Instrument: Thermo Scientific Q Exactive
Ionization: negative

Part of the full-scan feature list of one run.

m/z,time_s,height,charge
166.957,1061,4.0e4,-
160.962,1061,3.8e4,-
259.986,1061,3.8e4,-
95.980,1061,3.3e5,-
179.976,1061,1.1e5,-
177.983,1061,1.1e5,-
264.908,1061,1.1e5,-
178.934,1061,8.9e4,-
77.015,1061,6.9e4,-
417.322,1061,5.2e4,-
98.975,1062,2.2e5,-
94.951,1062,9.3e4,-
278.932,1062,8.2e4,-
304.901,1062,3.8e4,-
322.967,1062,3.4e4,-
96.960,1062,1.7e5,-
260.892,1062,9.3e4,-
178.963,1062,8.2e4,-
178.897,1063,4.5e4,-
134.973,1065,2.9e5,-
112.052,1065,2.2e5,-
158.944,1065,7.2e4,-
114.936,1065,3.8e4,-
142.051,1065,3.6e4,-
97.000,1065,2.3e5,-
136.962,1066,7.0e4,-
159.009,1066,5.2e4,-
98.975,1066,1.2e5,-
254.961,1066,7.6e4,-
256.996,1066,6.9e4,-
113.024,1067,6.5e4,-
166.014,1067,3.4e4,-
180.952,1068,5.8e4,-
145.971,1068,4.8e4,-
223.128,1069,4.4e4,-
179.050,1069,4.0e4,-
122.025,1069,5.1e4,-
96.960,1070,1.7e5,-
140.965,1071,8.0e4,-
91.030,1071,4.8e4,-
118.951,1072,1.3e5,-
155.065,1072,5.2e4,-
99.038,1073,1.0e5,-
98.975,1073,8.2e4,-
78.937,1074,8.4e4,-
96.985,1075,8.6e4,-
96.939,1076,2.5e5,-
91.030,1076,5.6e4,-
121.031,1077,7.8e4,-
96.939,1078,2.6e5,-
96.960,1079,1.9e5,-
91.030,1080,5.5e4,-
155.065,1080,6.3e4,-
145.042,1081,2.1e5,-
112.052,1083,2.0e5,-
228.105,1083,1.1e5,-
229.080,1084,1.6e5,-
309.105,1084,8.6e4,-
131.035,1084,6.9e4,-
375.066,1084,4.3e4,-
333.066,1084,3.4e4,-
178.060,1085,2.5e5,1
96.960,1085,1.7e5,-
147.105,1085,4.2e4,-
369.042,1085,4.0e4,-
315.045,1085,3.5e4,-
265.057,1086,3.5e5,-
185.091,1086,3.1e5,-
230.076,1086,1.8e5,-
267.094,1086,1.2e5,-
239.040,1086,7.1e4,-
347.060,1086,7.0e4,-
155.065,1087,8.5e4,-
337.111,1087,4.6e4,-
257.087,1087,4.2e4,-
195.086,1087,3.6e5,-
146.095,1087,1.3e5,-
91.030,1087,6.1e4,-
313.186,1088,7.2e4,-
235.079,1088,6.0e4,-
131.130,1088,4.5e4,-
140.964,1088,3.7e5,-
96.939,1088,2.6e5,-
94.951,1088,1.1e5,-
98.974,1089,1.4e5,-
78.937,1089,8.8e4,-
243.075,1089,8.3e4,-
277.089,1089,6.6e4,-
385.016,1089,5.8e4,-
154.941,1089,5.0e4,-
301.051,1089,3.7e4,-
254.961,1089,3.4e4,-
271.081,1090,2.1e5,-
241.086,1090,1.1e5,-
341.192,1090,6.3e4,-
93.046,1090,6.3e4,-
156.078,1090,2.8e5,1
112.052,1090,2.0e5,-
96.960,1090,1.8e5,-
173.032,1090,1.1e5,-
